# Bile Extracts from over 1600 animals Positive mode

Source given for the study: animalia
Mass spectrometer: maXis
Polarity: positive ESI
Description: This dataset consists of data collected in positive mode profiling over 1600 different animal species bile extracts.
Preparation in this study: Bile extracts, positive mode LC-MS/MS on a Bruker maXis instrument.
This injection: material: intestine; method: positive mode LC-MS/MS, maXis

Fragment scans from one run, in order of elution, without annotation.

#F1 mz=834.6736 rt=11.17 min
#Ion m/z	Height
834.6750	100
832.6179	21
832.5612	14
831.5988	13
831.4966	6
830.5858	11
799.6292	4
765.6343	5
763.5885	4
703.5134	5
702.5245	4
701.5258	6
701.4943	6
700.5313	6
467.3595	4
467.2896	5
466.2439	8
465.2643	4
463.2563	7
370.3430	5
369.3513	16
357.1658	7
335.1693	5
333.1653	4
226.9475	7
196.1404	4
175.1548	4
158.9631	6

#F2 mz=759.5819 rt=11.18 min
#Ion m/z	Height
759.5893	86
757.6506	11
757.5686	47
757.5112	16
756.6741	5
756.5775	17
635.4379	5
395.2161	7
394.2198	32
393.2255	16
392.2397	27
391.2400	100
391.1186	7
390.2139	11
389.2343	15
388.2538	5
388.2209	5
380.2376	4
378.2227	6
377.2265	8
375.2186	5
373.2243	7
362.2017	4
320.1828	8
253.1452	5
193.0831	5
149.1266	4
147.1188	7

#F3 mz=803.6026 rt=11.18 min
#Ion m/z	Height
803.5961	100
801.6036	100
801.5225	30
800.5873	30
799.6091	15
734.5430	16
733.5784	16
733.5239	23
732.5581	20
437.2942	12
437.2286	13
436.2598	29
435.2687	36
435.2413	15
435.2130	10
434.2525	21
434.2216	12
433.2426	31
433.1921	11
419.2793	23
406.2681	12
405.2583	14
370.3529	13
369.3499	42
365.1978	14
364.2073	14
269.1757	26
239.1243	26

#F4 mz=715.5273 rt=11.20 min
#Ion m/z	Height
715.5236	100
713.5203	24
713.4216	5
713.2726	5
712.5023	6
651.4932	6
369.3549	5
362.2424	5
361.2301	38
351.1878	8
350.2744	4
350.1964	23
350.1479	6
349.2820	4
349.1960	96
349.1288	8
348.2130	8
347.1803	23
337.1981	10
336.1840	14
335.1811	98
334.1981	8
333.1711	11
273.2684	4
175.1465	5
161.1319	4
121.0995	5
109.1018	6

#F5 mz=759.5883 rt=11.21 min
#Ion m/z	Height
759.5837	73
757.6418	10
757.5680	29
756.5607	10
689.5071	4
394.2182	17
393.2217	15
392.2485	26
391.2420	100
390.2239	9
389.2021	10
388.2321	7
387.1777	3
379.2057	5
378.2190	5
377.2305	9
376.2163	5
373.2403	4
370.3659	3
369.3486	7
360.1665	3
176.0707	3

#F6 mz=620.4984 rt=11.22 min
#Ion m/z	Height
620.4973	32
253.1591	13
252.1550	100

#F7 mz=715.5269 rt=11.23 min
#Ion m/z	Height
715.5236	85
713.5452	31
712.5414	6
651.5015	5
644.4429	5
580.4848	5
369.3512	10
362.2328	8
361.2298	20
361.1853	5
351.2042	6
350.1904	19
349.1970	100
349.1193	5
348.2165	6
348.1881	7
348.1659	6
347.1796	66
339.1412	5
337.1573	5
336.1883	8
335.1799	72
334.1753	7
333.1627	15
332.1831	5
275.1195	6
211.1301	6
123.1024	5

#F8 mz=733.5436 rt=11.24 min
#Ion m/z	Height
733.5387	85
731.6315	16
731.5550	26
731.5201	21
730.5313	12
669.5891	12
668.5984	17
383.3200	17
378.2316	5
369.3543	8
368.2046	5
367.3272	6
367.2130	15
367.1729	9
366.2013	23
365.2841	7
365.1960	97
365.1244	10
364.2946	5
364.2061	100
364.1418	13
363.1785	26
362.1823	6
333.1640	6
332.1822	16
209.1164	6
149.1342	6
135.1172	6

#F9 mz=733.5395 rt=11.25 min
#Ion m/z	Height
733.5458	76
731.6471	17
731.5311	25
730.5458	9
730.5041	5
669.5785	6
668.5959	16
668.5440	8
645.5139	4
383.3276	14
379.2153	4
369.3390	8
367.2091	10
366.1853	18
365.1924	100
365.1381	8
364.2771	4
364.2065	90
363.3005	10
363.1690	42
363.1186	4
362.1852	4
353.1885	5
349.1914	6
336.1818	5
332.1778	9
209.1148	5
147.1173	7

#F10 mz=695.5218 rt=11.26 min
#Ion m/z	Height
695.5146	40
693.5168	14
692.5339	17
631.5833	4
630.5805	19
369.3524	6
336.1844	5
335.1860	9
332.1845	16
331.1563	3
330.1680	24
329.1739	6
328.1775	16
328.1259	4
327.1754	100
327.0981	5
326.2144	5
326.1765	3
325.2515	4
325.2219	4
325.1613	15
324.1392	3
319.1814	3
317.1735	5
277.1816	4
161.1319	8
147.1185	6
105.0705	3

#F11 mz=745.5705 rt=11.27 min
#Ion m/z	Height
745.5672	79
743.5566	25
742.5573	4
608.4562	4
607.4691	13
391.2382	5
381.2097	4
380.2128	5
379.2099	18
378.2313	29
377.3169	5
377.2277	100
376.2061	22
375.2138	20
369.3466	4
366.1935	3
365.1927	37
359.2225	9
239.1232	16

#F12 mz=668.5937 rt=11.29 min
#Ion m/z	Height
668.5921	100
666.5766	8
666.5156	17
319.1888	17
305.1701	7
303.1596	5
302.1380	11
299.1847	9
297.1624	10
286.1668	8
286.1342	6
285.1707	30
265.1396	5
123.0868	6
95.0701	6

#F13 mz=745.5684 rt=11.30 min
#Ion m/z	Height
745.5717	69
743.5524	25
742.5461	5
607.4584	6
391.2422	8
381.2216	4
380.2114	9
379.2073	37
378.2273	24
377.3151	4
377.2269	100
376.2087	18
375.2125	15
369.3530	4
365.1929	17
359.2181	7
359.1891	3
344.1872	3
239.1239	7

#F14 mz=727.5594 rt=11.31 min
#Ion m/z	Height
727.5602	61
725.5142	11
685.4311	4
666.4843	9
591.4810	4
543.4974	5
542.4896	13
370.3535	3
369.3450	4
363.1806	5
362.2370	18
361.2308	100
359.2150	5
358.1698	7
357.1602	36
339.1523	12
223.1283	4
184.0727	3
161.1332	3
146.9824	4

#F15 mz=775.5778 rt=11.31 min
#Ion m/z	Height
775.5798	100
773.6946	5
773.5840	72
772.6719	5
772.5815	25
772.4978	9
771.5820	13
756.5812	6
704.5574	6
409.2446	5
408.2365	21
407.2378	75
406.2617	22
406.2226	23
405.2608	68
404.2286	6
403.2391	8
393.2222	9
391.2529	9
389.2271	4
377.2324	5
376.2142	5
374.1938	6
369.3453	5
367.3394	5
223.1329	4
161.1339	5
147.1116	4

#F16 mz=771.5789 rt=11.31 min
#Ion m/z	Height
771.5773	87
769.7051	9
769.6059	22
769.5604	17
768.5876	10
767.5592	8
755.5908	9
703.5407	9
702.5462	25
701.5362	7
419.2784	10
408.2459	12
407.2411	39
406.2562	18
406.2226	22
405.2571	100
404.2345	14
403.2461	41
403.2132	23
403.1844	18
402.2165	10
401.2262	10
399.2189	7
391.2365	22
387.2475	8
369.3067	7
334.2050	14
334.1797	11

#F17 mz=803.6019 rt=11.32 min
#Ion m/z	Height
801.5958	100
801.4916	19
800.7139	12
800.6052	34
800.5647	38
799.5871	16
739.5499	11
739.5191	12
668.5909	30
438.2442	11
437.3046	12
437.2424	27
436.2716	28
436.2297	24
435.2523	28
434.2708	14
434.2372	18
433.2558	37
432.2444	11
420.2431	12
419.2721	19
370.3553	12
369.3553	20
364.2150	13
357.1588	17
267.1508	14
239.1201	40
161.1337	11

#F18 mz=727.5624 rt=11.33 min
#Ion m/z	Height
727.5626	68
725.5237	4
666.4786	4
542.4916	6
362.2354	23
361.2328	100
357.1630	16
343.2202	3
339.1513	4
184.0724	3

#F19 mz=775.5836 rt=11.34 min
#Ion m/z	Height
775.5811	95
773.5968	84
772.5613	26
772.5001	7
771.5807	11
771.5375	9
771.4974	6
755.5831	5
742.5352	6
421.2585	5
420.2818	8
408.2376	34
407.2409	100
406.2547	14
406.2160	18
405.2392	35
405.2008	16
404.2308	11
403.2474	7
391.2471	6
389.2313	8
388.2013	6
376.2503	5
375.2140	5
374.1825	6
369.3429	8
209.1189	6
175.1398	5

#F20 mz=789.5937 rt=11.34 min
#Ion m/z	Height
789.5945	100
787.5880	70
786.5995	14
785.7068	5
785.6069	6
785.5719	6
725.5585	10
725.5090	13
666.4980	8
657.4889	5
424.3002	11
424.2513	7
423.2431	6
422.2567	20
421.2557	52
420.2330	29
419.2405	24
418.2329	6
408.2346	10
406.2203	5
405.2582	20
403.2181	8
370.3492	5
369.3509	8
357.1643	18
341.2193	5
223.1330	11
221.1132	8

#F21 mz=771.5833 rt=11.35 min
#Ion m/z	Height
771.5776	100
769.6720	14
769.5714	39
768.5717	12
742.5330	10
703.5460	11
702.5500	13
702.5134	13
701.5218	9
419.2729	27
419.2367	10
408.2318	16
407.2422	52
407.1736	12
406.2638	20
406.2206	26
405.2533	84
404.2347	21
403.2371	21
402.2086	16
401.2298	10
400.2112	10
393.2173	8
391.2448	15
391.2210	14
389.2504	9
385.2357	14
369.3540	9

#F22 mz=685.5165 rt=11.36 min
#Ion m/z	Height
685.5143	49
320.1893	21
319.1862	100
317.1725	16

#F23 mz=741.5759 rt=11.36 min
#Ion m/z	Height
741.5756	80
739.5215	10
391.2460	14
379.2095	19
378.2190	4
377.2286	15
376.2152	6
375.2135	17
373.1965	9
362.2353	21
361.2327	100
359.2227	5
358.1690	5
357.1611	33
357.1085	4
339.1517	10

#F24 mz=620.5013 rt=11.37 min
#Ion m/z	Height
620.4943	22
618.4925	5
558.0259	6
557.9858	4
540.0115	8
477.9821	3
475.9999	4
253.1682	11
253.1380	11
252.1556	100
251.1509	4
250.1465	16
239.1155	3
135.1169	3

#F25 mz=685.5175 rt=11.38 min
#Ion m/z	Height
685.5157	49
320.1896	19
319.1862	100
317.1729	14

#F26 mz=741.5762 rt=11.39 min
#Ion m/z	Height
741.5765	65
739.5273	7
391.2442	6
379.2050	12
377.2272	8
376.2118	4
375.2148	9
373.1926	4
362.2351	23
361.2337	100
359.2183	4
357.1635	17
339.1533	5

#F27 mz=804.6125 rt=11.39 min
#Ion m/z	Height
804.6092	100
802.6047	77
801.5930	44
800.5912	9
740.5237	12
739.5163	29
735.5878	8
438.2407	8
437.2663	26
436.2591	38
435.2750	16
435.2363	17
434.2507	20
433.2469	28
421.2603	12
419.2675	12
405.2687	14
401.2208	10
383.3596	8
370.3591	12
369.3531	50
365.1876	11
357.1606	40
277.1431	8
267.1530	21
248.1302	9
239.1211	16
236.1775	8

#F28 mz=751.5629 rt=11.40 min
#Ion m/z	Height
751.5635	60
749.5852	15
749.5524	13
748.5682	10
747.5901	5
747.5489	6
747.5205	6
716.5892	5
686.5262	5
685.5170	11
566.4775	11
389.2532	6
387.1740	6
385.2071	7
384.2205	20
383.2180	100
381.2258	10
381.1906	7
380.2309	13
375.2156	5
370.3536	6
369.3529	12
367.3385	6
319.1895	9
273.2631	5
259.2435	5
161.1320	9
147.1160	6

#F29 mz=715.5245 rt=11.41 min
#Ion m/z	Height
715.5255	45
350.1991	19
349.1957	100
347.1812	5
335.1816	14

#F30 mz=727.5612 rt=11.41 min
#Ion m/z	Height
727.5602	64
725.5377	5
685.4307	3
667.4827	3
666.4809	5
543.4938	4
542.4883	8
362.2361	22
361.2330	100
359.2171	7
357.1606	10
350.1932	3
349.1952	17
339.1516	3

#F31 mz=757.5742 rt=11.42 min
#Ion m/z	Height
757.5712	70
755.5631	8
754.5660	6
754.5265	3
393.2441	4
392.2455	26
392.1930	4
391.2416	100
390.2238	16
389.2276	11
387.2162	3
380.2124	7
379.2079	39
378.2281	3
375.2067	5
373.2149	4
360.2103	3
319.1904	4

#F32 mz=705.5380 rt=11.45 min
#Ion m/z	Height
705.5356	62
703.6388	4
703.5215	31
702.5411	7
702.5029	9
369.3312	3
350.2088	4
349.1972	6
337.1937	12
336.1812	15
335.2324	3
335.1802	100
334.1988	10
333.1646	5
321.1760	3
185.0741	6
184.0717	67

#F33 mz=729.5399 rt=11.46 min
#Ion m/z	Height
729.5388	51
727.5599	19
593.4833	4
362.2363	8
361.2316	30
350.2007	22
349.1959	100
225.1447	3

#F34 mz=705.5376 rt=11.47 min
#Ion m/z	Height
705.5346	50
703.6143	5
703.5296	27
702.5267	11
702.4769	5
369.3430	3
350.1995	5
349.1944	9
338.1942	7
337.1948	17
336.1815	18
336.1247	4
335.1787	91
334.1942	13
333.1694	5
310.1703	3
277.1821	3
185.0752	5
184.0732	100
135.1177	3
124.9997	6

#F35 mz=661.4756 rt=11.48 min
#Ion m/z	Height
659.5949	13
659.5401	7
657.5930	4
655.3456	3
595.4866	5
594.4764	21
594.3459	5
593.4847	63
369.3438	7
299.1770	14
299.1413	4
297.1578	4
295.1604	4
294.1677	6
293.1693	15
282.1738	4
282.1384	5
281.1667	4
256.2193	4
233.1906	6
226.1449	18
225.1436	100
201.1591	6
175.1485	6
149.1242	5
142.0592	3
133.1020	4
111.1159	3

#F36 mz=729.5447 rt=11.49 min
#Ion m/z	Height
729.5433	55
727.5631	13
362.2367	4
361.2345	20
350.2004	18
349.1971	100

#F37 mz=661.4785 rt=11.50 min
#Ion m/z	Height
659.6024	10
659.5265	6
658.5735	5
627.6012	3
595.4915	9
595.4377	5
594.4883	45
593.4858	88
593.3519	5
371.3584	4
370.3621	4
369.3626	4
369.3366	4
299.1789	6
299.1502	3
297.1769	9
293.1716	11
291.1539	5
283.1682	4
256.2093	4
241.1977	3
226.1565	9
225.1451	100
225.0867	5
189.1633	4
161.1259	9
147.1181	3

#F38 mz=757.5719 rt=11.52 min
#Ion m/z	Height
757.5793	47
755.5594	7
754.5309	3
393.2457	4
393.2082	4
392.2455	26
391.2414	100
390.2247	8
389.2346	8
379.2158	14
379.1694	3
378.2167	5
375.2094	5
373.2204	5
343.2324	6
343.2071	4
233.1219	3
193.0864	5
184.0798	3

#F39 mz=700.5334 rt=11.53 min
#Ion m/z	Height
700.5367	45
698.5295	5
697.5891	5
697.5409	6
383.3355	3
350.1989	5
349.1945	47
349.1349	6
336.1863	11
335.1797	75
335.1127	10
334.2001	17
334.1683	12
333.1696	30
332.1843	69
329.2032	8
321.1754	3
320.1897	26
320.1454	5
319.1880	100
319.1288	7
316.2022	5
305.1381	3
243.2023	4
184.0732	76
161.1361	7
147.1174	4
121.1019	3

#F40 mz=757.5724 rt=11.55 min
#Ion m/z	Height
757.5728	56
755.5707	5
620.5034	3
393.2458	5
392.2499	21
391.2404	100
390.2293	5
389.2339	4
379.2053	5

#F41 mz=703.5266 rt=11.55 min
#Ion m/z	Height
703.5274	36
701.5191	14
700.5273	12
700.4481	4
383.3239	4
349.1957	22
337.1975	4
337.1763	4
336.1828	15
335.1813	100
334.1876	7
333.1714	15
333.1108	3
332.1818	16
320.1938	3
319.1869	11
319.1487	4
184.0727	63
161.1314	3

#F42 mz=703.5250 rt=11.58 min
#Ion m/z	Height
703.5290	43
701.6302	3
701.5165	18
700.5275	15
383.3293	12
369.3492	4
350.2047	3
349.1981	16
337.1949	5
336.1855	23
335.1809	100
335.0978	4
334.1918	10
333.1635	26
332.1823	15
320.1871	6
319.1856	10
319.1479	4
185.0754	5
184.0722	79
147.1188	3

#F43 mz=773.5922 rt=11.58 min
#Ion m/z	Height
773.6003	88
771.5863	86
771.3584	6
770.5823	8
769.5632	4
706.6397	5
703.5345	4
420.2690	8
419.2778	14
408.2337	5
407.2419	27
406.2618	36
406.2260	26
405.2578	67
404.2409	14
404.1972	6
403.2471	12
393.2321	5
392.2498	24
391.2447	100
391.1544	6
389.2212	8
375.1937	9
374.1924	9
372.1728	4
369.3520	7
195.1078	4
175.1529	8

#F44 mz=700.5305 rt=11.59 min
#Ion m/z	Height
700.5294	32
698.6685	4
698.5275	28
697.6199	8
697.5368	27
383.3171	14
369.3438	8
349.1932	19
348.2147	4
336.1869	10
335.1791	100
335.0603	4
334.2170	7
334.1699	19
333.1645	55
332.1842	39
331.1682	7
330.1655	37
329.1892	43
320.1889	21
319.1856	68
303.1498	3
267.1569	4
229.1866	5
184.0727	77
175.1394	3
147.1153	4
135.1183	4

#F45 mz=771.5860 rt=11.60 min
#Ion m/z	Height
771.5893	79
769.5556	11
768.5534	4
420.2768	4
419.2747	12
408.2359	3
407.2939	3
407.2429	10
406.2536	18
406.2199	18
405.2594	64
404.2394	18
403.2435	12
402.2302	5
401.2332	5
392.2476	21
391.2457	100
385.2263	3
374.1973	6
373.1980	3
370.3551	4
369.3570	4
354.1604	3
335.1870	3
267.1497	3
135.1149	3

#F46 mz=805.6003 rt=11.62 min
#Ion m/z	Height
805.6087	30
803.5997	32
803.4885	6
802.6009	31
802.4629	5
801.5936	7
801.5195	4
741.5736	4
736.6027	4
671.6257	3
670.6100	8
437.2544	9
436.2639	15
436.2248	6
435.2556	18
434.2435	11
419.2784	3
419.2525	5
405.2487	6
370.3474	4
369.3492	5
367.3217	7
270.1704	11
269.1701	100
267.1462	3
237.1455	11
193.0841	8
147.1150	5

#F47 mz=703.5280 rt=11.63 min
#Ion m/z	Height
703.5262	42
701.5196	9
700.5160	6
383.3307	5
349.1948	8
337.1885	5
336.1836	17
335.1811	100
334.1988	5
333.1664	11
332.1765	5
331.1673	6
330.1631	4
319.1911	5
184.0719	23

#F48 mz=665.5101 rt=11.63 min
#Ion m/z	Height
665.5085	48
594.4996	4
299.1735	5
298.1711	15
297.1652	100

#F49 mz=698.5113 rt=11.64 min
#Ion m/z	Height
698.5132	30
335.1809	8
333.1679	5
332.1805	5
331.1692	17
330.1660	100
329.1947	3
319.1850	10

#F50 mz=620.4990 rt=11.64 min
#Ion m/z	Height
620.4949	24
558.0121	3
540.0012	7
264.2676	8
254.2494	6
254.1413	8
253.1407	49
252.1563	100
250.2623	3
239.1224	5
237.2372	5
236.2361	33

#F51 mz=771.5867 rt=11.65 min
#Ion m/z	Height
771.5871	100
769.5704	17
704.5388	5
703.5211	9
685.5406	8
420.2655	7
419.2776	26
407.2344	25
407.1782	5
406.2267	22
405.2579	57
404.2357	29
403.2346	31
402.2166	10
401.2325	9
400.2093	5
392.2407	24
392.1975	7
391.2410	85
387.2470	9
385.2228	5
375.2035	7
374.1945	5
373.2159	6
370.3574	6
369.3573	7
335.1758	10
109.1056	5
